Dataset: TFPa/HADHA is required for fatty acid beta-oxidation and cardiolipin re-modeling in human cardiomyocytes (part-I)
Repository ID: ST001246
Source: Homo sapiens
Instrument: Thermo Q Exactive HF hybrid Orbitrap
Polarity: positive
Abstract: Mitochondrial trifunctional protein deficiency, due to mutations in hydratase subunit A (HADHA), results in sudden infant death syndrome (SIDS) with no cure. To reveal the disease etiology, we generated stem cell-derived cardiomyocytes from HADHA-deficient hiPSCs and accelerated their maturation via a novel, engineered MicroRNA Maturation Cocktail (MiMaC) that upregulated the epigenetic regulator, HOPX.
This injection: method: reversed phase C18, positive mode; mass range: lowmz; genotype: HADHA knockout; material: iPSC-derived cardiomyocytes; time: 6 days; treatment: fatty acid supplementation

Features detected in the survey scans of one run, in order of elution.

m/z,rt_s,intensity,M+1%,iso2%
369.3517,627,7.3e5,30,-
780.7435,627,3.3e5,71,-
913.8053,627,2.9e5,-,-
718.6497,627,2.9e5,69,-
1028.8624,627,2.7e5,71,-
350.2541,627,2.4e5,-,-
269.2262,628,6.4e5,-,-
882.7906,628,6.1e5,-,-
856.7757,628,5.0e5,-,-
963.7151,628,4.0e5,84,-
772.6814,628,2.5e5,-,-
210.0841,628,2.1e5,-,-
160.0227,628,4.4e5,-,-
214.1014,628,8.7e5,-,-
301.1943,628,2.3e5,-,-
131.1561,628,2.0e5,-,-
135.0838,629,5.6e5,-,-
981.7875,629,4.1e5,66,-
810.7550,630,7.0e5,56,10
841.7248,630,3.0e5,58,-
213.2310,630,2.8e5,-,-
214.9524,630,2.6e5,-,-
198.1766,630,2.4e5,-,-
836.7702,630,1.7e6,64,21
324.2168,630,1.0e6,-,-
338.3416,630,2.3e5,-,-
432.2381,630,2.2e5,-,-
807.7635,631,2.6e5,-,-
906.8443,631,2.0e5,-,-
152.0472,631,2.4e5,-,-
130.1531,631,2.3e5,-,-
247.1666,632,3.3e5,-,-
989.7299,632,2.6e5,93,-
663.4537,632,2.2e5,-,-
997.8988,632,2.3e6,-,-
862.7860,632,2.0e6,63,26
209.0808,632,1.5e6,-,-
1010.9111,632,1.5e6,71,-
947.7453,632,7.0e5,66,34
806.7593,632,6.5e5,-,-
982.8779,632,6.0e5,56,-
968.8619,632,3.6e5,67,-
867.7414,632,3.3e5,46,-
130.1636,632,3.2e5,-,-
710.7022,632,3.1e5,-,-
436.3421,632,2.4e5,-,-
1009.8973,632,2.3e5,-,-
231.9578,632,2.1e5,-,-
999.9045,632,2.0e5,-,-
224.2007,633,2.2e5,-,-
998.9024,633,6.9e5,-,-
1012.9194,633,4.1e5,-,-
973.7598,633,3.6e5,-,-
1015.7444,633,2.2e5,-,-
893.7568,633,2.0e5,-,-
238.2041,633,1.9e5,-,-
888.8010,634,1.3e6,61,25
1022.9105,634,1.1e6,69,32
858.7904,634,6.8e5,69,16
832.7747,634,5.9e5,59,16
959.8819,634,4.7e5,-,-
1037.9299,634,4.6e5,50,-
166.0976,634,2.5e5,-,-
214.1016,634,1.1e6,-,-
279.1771,634,3.2e5,-,-
415.2113,634,2.2e5,-,-
217.9672,634,2.0e5,-,-
210.3145,634,1.9e5,-,-
352.2482,635,9.0e5,23,-
304.2098,635,3.4e5,-,-
1008.8934,635,2.8e5,-,-
213.1909,635,2.2e5,-,-
325.2204,635,2.2e5,-,-
959.7942,635,9.0e5,22,-
1036.9255,635,6.2e5,-,-
225.2091,635,4.9e5,-,-
393.2903,635,3.5e5,-,-
974.7627,635,2.7e5,-,-
214.0328,635,1.9e5,-,-
216.9227,636,3.2e5,-,-
226.9513,636,3.1e5,-,-
419.3154,636,2.2e5,-,-
837.7305,636,1.9e5,49,-
214.0800,636,1.3e6,-,-
317.1149,636,2.5e5,-,-
213.2302,636,2.3e5,-,-
214.9540,636,2.1e5,-,-
217.9689,637,1.9e5,-,-
142.0039,637,2.8e5,-,-
138.0913,637,2.1e5,-,-
983.8030,638,8.7e5,67,27
413.2661,638,8.7e5,36,-
323.1965,638,4.4e5,-,-
265.1435,638,3.9e5,-,-
922.7346,638,3.6e5,-,-
983.8842,638,3.4e5,-,-
130.1647,638,3.3e5,-,-
887.7461,638,3.0e5,-,-
532.4391,638,2.6e5,-,-
1062.9410,638,2.2e5,-,-
991.7331,638,2.0e5,-,-
191.0702,639,1.3e6,16,-
492.4044,639,1.2e6,-,-
381.2828,639,6.6e5,-,-
211.1934,639,6.0e5,-,-
338.2326,639,5.3e5,-,-
125.1073,639,5.2e5,-,-
279.1451,639,4.2e5,-,-
913.7623,639,3.4e5,69,-
934.7789,639,2.7e5,-,-
1048.9269,639,2.3e5,-,-
368.2702,639,2.3e5,-,-
856.7770,639,3.7e5,-,-
480.3957,639,2.7e5,-,-
151.0275,639,2.2e5,-,-
888.7518,639,2.7e5,-,-
908.8066,640,1.4e6,59,-
866.8137,640,3.2e5,-,-
231.7071,640,2.8e5,-,-
845.6987,640,2.1e5,-,-
231.9577,640,2.0e5,-,-
908.8608,641,2.4e6,71,23
882.7937,641,1.8e6,70,-
914.8167,641,1.5e6,63,27
857.7441,641,1.4e6,-,-
940.8314,641,7.9e5,-,-
941.8349,641,7.8e5,-,-
871.7145,641,7.3e5,56,-
129.1022,641,6.7e5,-,-
881.8325,641,5.4e5,-,-
231.7000,641,4.8e5,-,-
231.9509,641,3.4e5,-,-
923.7317,641,3.3e5,-,-
907.8493,641,1.3e6,-,-
892.8269,641,8.1e5,-,-
206.4396,641,6.8e5,-,-
885.8065,641,5.1e5,-,-
206.4456,641,4.7e5,-,-
859.7913,641,4.5e5,-,-
214.1014,642,9.7e5,-,-
932.8614,642,1.9e6,-,-
212.9497,642,1.9e6,-,-
1004.8629,642,1.8e6,-,-
206.1887,642,1.4e6,-,-
891.8136,642,1.1e6,-,-
206.1948,642,8.5e5,-,-
893.8322,642,6.7e5,-,-
1006.8700,642,5.2e5,-,-
865.8005,642,4.9e5,-,-
881.9181,642,4.5e5,-,-
897.8569,642,4.3e5,-,-
216.0917,643,2.8e5,-,-
898.7330,643,7.1e5,-,-
1005.8679,644,1.0e6,-,-
219.2031,644,2.6e6,18,-
219.4469,644,2.6e6,-,-
906.8458,644,2.4e6,-,-
219.4538,644,1.5e6,-,-
142.0039,644,2.4e5,-,-
579.5298,644,2.3e5,-,-
933.8664,645,1.2e6,-,-
132.1382,645,1.1e6,-,-
668.6340,645,2.6e5,-,-
603.5345,645,1.2e6,-,-
304.2126,645,8.2e5,-,-
918.8432,645,7.7e5,-,-
917.8284,645,7.4e5,-,-
944.8500,645,2.7e5,-,-
369.3514,645,2.5e6,36,-
883.7604,645,1.6e6,21,-
225.6999,645,1.5e6,-,-
962.9023,645,1.4e6,21,-
225.9507,645,9.8e5,-,-
225.7071,645,9.4e5,24,-
897.7303,645,9.0e5,-,-
225.9577,645,7.0e5,-,-
903.7150,645,6.3e5,-,-
975.9044,645,5.7e5,-,-
986.9097,647,2.7e6,65,27
958.8783,647,1.0e6,56,-
939.7160,647,3.6e5,-,-
966.7345,647,3.5e5,-,-
226.2020,647,2.7e5,-,-
1030.8778,647,3.0e5,-,-
944.8636,648,4.3e5,76,-
806.7606,648,4.2e5,-,-
943.8421,648,2.4e5,-,-
601.5189,648,2.3e5,-,-
170.0964,648,3.0e5,-,-
832.7753,649,1.6e6,67,-
923.7457,649,5.8e5,71,-
863.7468,649,5.3e5,48,-
889.7621,649,4.4e5,67,-
936.8396,649,3.7e5,-,-
915.7766,649,3.5e5,91,-
965.7313,649,3.2e5,-,-
575.5038,649,3.1e5,-,-
724.7195,649,2.7e5,-,-
371.3158,649,2.2e5,-,-
837.7305,649,2.6e5,84,-
